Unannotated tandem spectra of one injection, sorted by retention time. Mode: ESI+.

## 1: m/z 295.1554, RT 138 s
# Strong [> 25 %]
119.0494 136.0760
# Weak [≤ 25 %]
91.0537 97.0667 105.0700 123.0811 125.0685 133.1028 137.0804 137.0935 179.0682 195.1174 219.0968 235.0931 235.1261 236.1024 237.1111 293.1388 293.1742 295.1522

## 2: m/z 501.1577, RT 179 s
# Strong [> 25 %]
501.1589
# Weak [≤ 25 %]
84.0776 101.0704 129.1012 146.0613 163.0152 174.9676 175.9693 223.1413 227.0700 237.1155 240.9826 266.1128 283.1472 301.0761 311.1436 314.9299 317.0833 357.1564 411.1306 467.2313 471.1118

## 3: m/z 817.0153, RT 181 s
# Strong [> 25 %]
419.0042 421.0012
# Weak [≤ 25 %]
221.0182 238.9846 420.0078 422.0066 422.9994

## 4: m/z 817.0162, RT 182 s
# Strong [> 25 %]
419.0041 421.0014
# Weak [≤ 25 %]
221.0180 238.9858 420.0080 422.0054 423.0010

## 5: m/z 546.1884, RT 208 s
# Strong [> 25 %]
403.0955 404.0981
# Weak [≤ 25 %]
124.0746 138.0907 201.1239 215.1386 385.0863 390.0631 405.0935 407.0924

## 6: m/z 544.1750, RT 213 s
# Strong [> 25 %]
138.0906 403.0964
# Weak [≤ 25 %]
86.0969 124.0757 129.1039 139.0964 187.1465 209.0804 267.1238 267.1578 295.1146 372.0544 385.0859 386.0661 390.0656 404.0997 405.0887 407.0903

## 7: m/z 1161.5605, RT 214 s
# Strong [> 25 %]
230.1133 702.2901 720.3011 815.3799 833.3873 914.4457 915.4504 932.4544 933.4603 1161.5625
# Weak [≤ 25 %]
329.1831 520.1964 615.2601 633.2660 685.3063 721.3053 732.3412 816.3862 819.3792 834.3936 916.4602 934.4507

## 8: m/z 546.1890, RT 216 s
# Strong [> 25 %]
403.0954
# Weak [≤ 25 %]
126.0910 385.0850 404.0971 405.0918

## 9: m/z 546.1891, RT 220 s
# Strong [> 25 %]
403.0948 404.0969
# Weak [≤ 25 %]
126.0912 385.0837 386.0845 405.0949

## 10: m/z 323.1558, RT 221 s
# Strong [> 25 %]
136.0754 164.0708
# Weak [≤ 25 %]
124.0752 129.1011 165.0730 182.0809

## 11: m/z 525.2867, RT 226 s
# Strong [> 25 %]
525.2870
# Weak [≤ 25 %]
86.0976 110.0717 120.0803 129.1018 136.0766 181.0817 197.1289 217.1107 223.0929 251.1326 267.1203 267.1595 269.1343 279.1199 281.1349 295.1486 389.0805 390.0807 403.0901 484.1721 511.1575

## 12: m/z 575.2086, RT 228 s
# Strong [> 25 %]
575.2097
# Weak [≤ 25 %]
86.0969 120.0803 136.0751 201.1230 229.1132 231.1030 233.1663 235.1432 243.1341 247.1169 251.1227 267.1203 267.1529 269.0895 281.1441 311.1852 313.1594 329.1558 330.1609 345.1492 351.1474

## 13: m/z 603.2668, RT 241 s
# Strong [> 25 %]
245.0688 263.0803 415.1626
# Weak [≤ 25 %]
86.0973 227.0584 246.0734 329.1578 416.1654 433.1737

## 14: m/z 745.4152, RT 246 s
# Strong [> 25 %]
745.4139
# Weak [≤ 25 %]
120.0794 123.0441 136.0759 137.0588 159.0764 170.0970 180.1015 187.0989 197.0772 209.0772 229.1552 316.1495 318.1472 325.1655 329.1547 341.1659 399.1834 403.1910 413.1147 431.1831 469.2344

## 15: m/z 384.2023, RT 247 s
# Strong [> 25 %]
182.0960 338.1841 384.2015
# Weak [≤ 25 %]
84.0799 86.0959 89.0593 110.0703 111.0448 121.0628 137.0611 151.0763 175.0256 179.0654 195.1003 202.1075 205.1312 237.1097 249.1155 253.1004 260.1243 261.1308 382.1905

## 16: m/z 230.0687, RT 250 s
# Strong [> 25 %]
105.0336 149.0590 160.9899 179.0009 197.0105 215.0217
# Weak [≤ 25 %]
77.0392 95.0492 106.0365 117.0004 150.0629 163.0257 165.9938 180.0041 184.0035 202.0148

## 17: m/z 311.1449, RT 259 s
# Strong [> 25 %]
108.0445 156.0102 156.0756
# Weak [≤ 25 %]
92.0493 154.0603 155.0687 157.0786 173.0569 218.0220 245.1016

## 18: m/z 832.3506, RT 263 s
# Strong [> 25 %]
180.1010 303.1682
# Weak [≤ 25 %]
181.1041 304.1714 403.0949 528.1750 530.1913

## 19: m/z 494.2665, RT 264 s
# Strong [> 25 %]
494.2667
# Weak [≤ 25 %]
109.0626 123.0415 137.0583 139.0070 180.1007 195.0591 197.0765 209.0773 229.0704 233.0756 237.1075 239.0854 251.1251 253.0978 265.1038 267.1166 271.1162 281.1339 307.1575 491.2342 491.7607

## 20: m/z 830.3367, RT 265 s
# Strong [> 25 %]
180.1009 303.1686
# Weak [≤ 25 %]
181.1048 304.1718 403.0961 528.1769 530.1917

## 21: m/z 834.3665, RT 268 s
# Strong [> 25 %]
180.1009
# Weak [≤ 25 %]
181.1044 303.1685 304.1715 305.1825 403.0923 528.1769 530.1893

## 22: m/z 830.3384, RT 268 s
# Strong [> 25 %]
180.1009 303.1682
# Weak [≤ 25 %]
181.1044 304.1719 305.1833 403.0928 528.1764 529.1779 530.1877

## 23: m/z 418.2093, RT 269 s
# Strong [> 25 %]
180.1008 294.1352 295.1398 403.0942
# Weak [≤ 25 %]
109.0615 121.0856 124.0741 135.0808 138.0906 163.0848 179.0655 179.1055 181.1031 197.0760 209.0765 211.0922 234.1479 235.1235 249.1386 255.1179 385.0829 404.0992

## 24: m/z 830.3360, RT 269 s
# Strong [> 25 %]
180.1008 303.1681
# Weak [≤ 25 %]
181.1041 304.1715 305.1823 403.0932 528.1754 529.1785

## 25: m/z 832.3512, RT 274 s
# Strong [> 25 %]
180.1006 303.1679
# Weak [≤ 25 %]
181.1041 304.1711 305.1827 403.0924 528.1748 529.1765 530.1890

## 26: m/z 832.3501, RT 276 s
# Strong [> 25 %]
180.1007 303.1678
# Weak [≤ 25 %]
181.1040 304.1711 305.1815 403.0925 528.1761 530.1902

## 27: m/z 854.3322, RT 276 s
# Strong [> 25 %]
180.0995 425.0753 550.1567 552.1719 553.1758
# Weak [≤ 25 %]
124.0752 181.1026 303.1693 304.1723 315.1651 325.1522 413.0747 426.0803 427.0821 437.1692 471.2132 477.2196 551.1589 554.1808 591.3092

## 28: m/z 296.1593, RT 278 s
# Strong [> 25 %]
110.0597 124.0748 136.0751 164.0686 211.1220 225.1350 269.1263 285.1572
# Weak [≤ 25 %]
83.0863 96.0798 125.0814 126.0913 179.0684 180.1004 210.1112 212.1288 226.1421 237.1047 270.1337 271.1411 283.1416 286.1595

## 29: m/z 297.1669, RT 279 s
# Strong [> 25 %]
110.0598 124.0747 125.0818 136.0759 164.0692 211.1210 225.1370 283.1411 285.1578
# Weak [≤ 25 %]
83.0852 96.0808 126.0904 166.0865 180.0999 212.1266 224.1295 226.1422 265.1312 269.1256 270.1310 271.1409 286.1598

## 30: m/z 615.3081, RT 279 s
# Strong [> 25 %]
365.1445 366.1509 490.2258 613.2935 615.3080
# Weak [≤ 25 %]
148.0721 180.0998 190.0833 202.0819 209.0762 313.1471 315.1654 321.1574 322.1583 325.1498 327.1630 343.1611 367.1589 446.2393 491.2338 492.2422 493.2441

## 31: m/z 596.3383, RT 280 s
# Strong [> 25 %]
343.1624 344.1694 345.1756 470.2602
# Weak [≤ 25 %]
346.1791 468.2445 469.2507 471.2637 593.3260 594.3297 596.3459

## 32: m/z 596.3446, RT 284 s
# Strong [> 25 %]
343.1615 344.1685 345.1757 470.2599 471.2635
# Weak [≤ 25 %]
166.0832 180.1004 346.1809 468.2444 469.2503 472.2657 593.3248 594.3287 596.3460

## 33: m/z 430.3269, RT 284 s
# Strong [> 25 %]
430.3272
# Weak [≤ 25 %]
100.0740 123.0385 128.0690 137.0595 140.1053 147.1138 156.0991 159.1169 161.1314 175.0257 180.1015 209.0727 255.2086 256.2153 273.2195 274.2192 412.3146

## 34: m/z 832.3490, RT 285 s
# Strong [> 25 %]
180.1001 303.1670
# Weak [≤ 25 %]
181.1031 304.1700 305.1821 403.0915 530.1895 531.1916

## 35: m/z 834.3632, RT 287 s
# Strong [> 25 %]
180.0999
# Weak [≤ 25 %]
181.1030 305.1820 530.1891 531.1923

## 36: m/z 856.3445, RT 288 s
# Strong [> 25 %]
180.1000 552.1699 553.1726
# Weak [≤ 25 %]
181.1012 305.1818 315.1617 425.0715 554.1707 555.1724

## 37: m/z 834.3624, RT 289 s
# Strong [> 25 %]
180.0998
# Weak [≤ 25 %]
181.1030 303.1663 305.1821 530.1877 531.1910

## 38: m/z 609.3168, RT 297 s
# Strong [> 25 %]
180.0991 303.1657
# Weak [≤ 25 %]
123.0411 124.0733 133.0839 166.0851 181.1033 182.0795 301.1491 304.1691 317.1481 484.2363

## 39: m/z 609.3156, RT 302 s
# Strong [> 25 %]
180.0982 303.1644
# Weak [≤ 25 %]
124.0735 181.1021 182.0765 197.0746 287.1346 304.1665 484.2351 485.2388

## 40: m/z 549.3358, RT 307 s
# Strong [> 25 %]
133.0846 261.1090 299.1724 300.1790
# Weak [≤ 25 %]
89.0598 99.0442 123.0411 124.0787 137.0570 139.0732 211.0910 255.1163 262.1122 301.1845 309.1306 309.1635 311.1419 424.2576 425.2607 547.2643 547.3156 549.3340

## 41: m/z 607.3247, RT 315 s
# Strong [> 25 %]
148.0787 166.0903 180.1060
# Weak [≤ 25 %]
123.0431 123.0841 124.0793 167.0909 168.1069 197.0867 271.1216 273.1656 287.1465 291.1761 292.1766 293.1913 299.1456 303.1778 305.1552 357.1534 480.2204 481.2297 605.3212

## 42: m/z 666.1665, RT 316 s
# Strong [> 25 %]
89.0628 124.0835 133.0890 177.1160
# Weak [≤ 25 %]
73.0316 80.0567 87.0464 90.0671 102.0698 123.0828 137.0605 144.0804 146.0973 155.1034 166.0943 195.1054 197.0816 209.0820 211.0977 221.1427 323.1526 663.3492

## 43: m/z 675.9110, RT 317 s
# Strong [> 25 %]
89.0623 102.0696 124.0840 133.0888 177.1154
# Weak [≤ 25 %]
73.0299 80.0564 87.0473 113.0630 123.0440 131.0760 134.0903 144.0798 146.0979 155.1032 175.0975 183.0676 188.1085 197.0836 209.0807 221.1439 329.1623

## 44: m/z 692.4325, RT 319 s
# Strong [> 25 %]
89.0619 102.0695 124.0827 133.0887 144.0808 177.1144 221.1440
# Weak [≤ 25 %]
73.0311 87.0457 115.0765 123.0440 123.0826 146.0968 166.0949 181.0898 209.0818 255.1270 269.1400 283.1196 295.1639 345.1561 351.1867

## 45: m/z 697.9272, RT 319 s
# Strong [> 25 %]
89.0620 102.0702 124.0836 133.0884 177.1157
# Weak [≤ 25 %]
73.0310 80.0572 87.0469 113.0609 123.0441 131.0722 137.0603 144.0795 146.0980 155.1026 166.0930 168.1100 181.0862 188.1095 197.0843 221.1412 271.1247

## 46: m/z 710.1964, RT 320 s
# Strong [> 25 %]
89.0625 102.0701 133.0892 177.1169
# Weak [≤ 25 %]
73.0317 80.0562 87.0474 113.0629 115.0788 117.0935 123.0455 124.0837 131.0735 144.0807 146.0975 155.1031 166.0931 181.0883 188.1087 195.1030 221.1417 223.0977

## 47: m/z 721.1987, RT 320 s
# Strong [> 25 %]
89.0623 124.0834 133.0893 177.1166
# Weak [≤ 25 %]
73.0305 80.0581 87.0465 102.0704 117.0935 123.0458 131.0735 134.0924 144.0814 146.0980 155.1029 166.0956 168.1103 178.1197 181.0869 197.0839 199.1307 221.1438

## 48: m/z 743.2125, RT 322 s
# Strong [> 25 %]
89.0623 102.0702 124.0829 133.0889 177.1156
# Weak [≤ 25 %]
73.0308 80.0556 87.0468 113.0618 123.0451 131.0729 144.0795 146.0957 155.1019 166.0939 168.1100 188.1079 197.0831 199.1289 221.1412 443.2312 741.3936

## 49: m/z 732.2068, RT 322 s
# Strong [> 25 %]
89.0616 102.0694 123.0430 124.0834 133.0889 177.1166
# Weak [≤ 25 %]
87.0463 117.0939 131.0735 137.0620 144.0795 146.0966 155.1011 157.0177 166.0930 181.0867 209.0818 211.1004 221.1404 253.1085 329.1608 341.1638

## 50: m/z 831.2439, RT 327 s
# Strong [> 25 %]
89.0600 124.0804 133.0849 177.1106
# Weak [≤ 25 %]
87.0464 102.0680 131.0691 137.0606 144.0750 146.0930 155.0997 166.0871 168.1073 175.0966 188.1035 190.1190 210.1150 221.1367 237.1069 254.1412 403.1866 455.2221

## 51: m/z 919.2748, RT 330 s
# Strong [> 25 %]
89.0583 133.0830 177.1086
# Weak [≤ 25 %]
80.0536 102.0655 113.0564 123.0381 123.0783 124.0778 131.0618 146.0895 155.0961 157.0835 168.1031 179.0629 209.0741 237.1054 251.1208 255.1137 431.1744 443.2066 919.2636

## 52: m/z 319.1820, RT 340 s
# Strong [> 25 %]
165.0867 203.1016
# Weak [≤ 25 %]
97.0663 109.0982 111.0764 113.0551 119.0833 123.0772 137.0925 139.0018 147.0769 149.0926 163.1071 166.0912 171.0289 175.1075 177.0854 189.0862 191.1052 204.1094 261.1412 319.1797

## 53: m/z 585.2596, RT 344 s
# Strong [> 25 %]
297.1168 583.2410
# Weak [≤ 25 %]
123.0384 181.0777 237.1030 253.1279 295.1446 298.1186 299.1312 343.1220 585.2546

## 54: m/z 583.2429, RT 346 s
# Strong [> 25 %]
297.1171 583.2407
# Weak [≤ 25 %]
97.0645 123.0392 209.0728 237.1048 253.1284 265.1013 267.1149 269.1240 293.1281 298.1211 299.1331 309.1225 311.1383 323.1392

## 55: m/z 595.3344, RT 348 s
# Strong [> 25 %]
180.0981 303.1631
# Weak [≤ 25 %]
181.1011 304.1663 305.1788 470.2531

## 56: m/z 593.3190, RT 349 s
# Strong [> 25 %]
180.0979 303.1630
# Weak [≤ 25 %]
124.0735 181.1006 304.1659 343.1578 344.1643 468.2369

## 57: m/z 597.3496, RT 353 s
# Strong [> 25 %]
180.0980
# Weak [≤ 25 %]
123.0389 137.0538 181.1010 209.0733 223.0900 267.1124 303.1621 305.1806

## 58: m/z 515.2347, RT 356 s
# Strong [> 25 %]
137.0539 181.0781 197.0745 209.0740 237.1048 429.2180 447.2335 465.2410 466.2465
# Weak [≤ 25 %]
97.0652 123.0380 123.0784 139.0711 153.0500 179.0648 193.0832 195.0956 251.1215 325.1570 401.3288 467.2467 513.2499

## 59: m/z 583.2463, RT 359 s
# Strong [> 25 %]
209.0747 251.1138 343.1213 583.2424
# Weak [≤ 25 %]
123.0404 137.0535 163.0693 181.0807 195.0944 197.0771 223.0914 237.1448 265.0971 267.1139 279.1139 281.1314 311.1380 344.1309 495.1898 553.1976 568.2187 569.2204

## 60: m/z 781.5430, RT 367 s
# Strong [> 25 %]
309.2512 355.2557 373.2658 374.2691 391.2757
# Weak [≤ 25 %]
310.2545 337.2459 338.2498 356.2591 375.2726 392.2789

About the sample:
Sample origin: Homo sapiens
Instrument: maXis
Preparation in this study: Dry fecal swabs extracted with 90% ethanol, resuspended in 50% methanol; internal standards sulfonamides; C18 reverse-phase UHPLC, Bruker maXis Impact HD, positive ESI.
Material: feces (swab extract)
Method: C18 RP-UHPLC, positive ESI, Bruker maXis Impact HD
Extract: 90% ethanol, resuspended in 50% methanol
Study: feeding study
Repository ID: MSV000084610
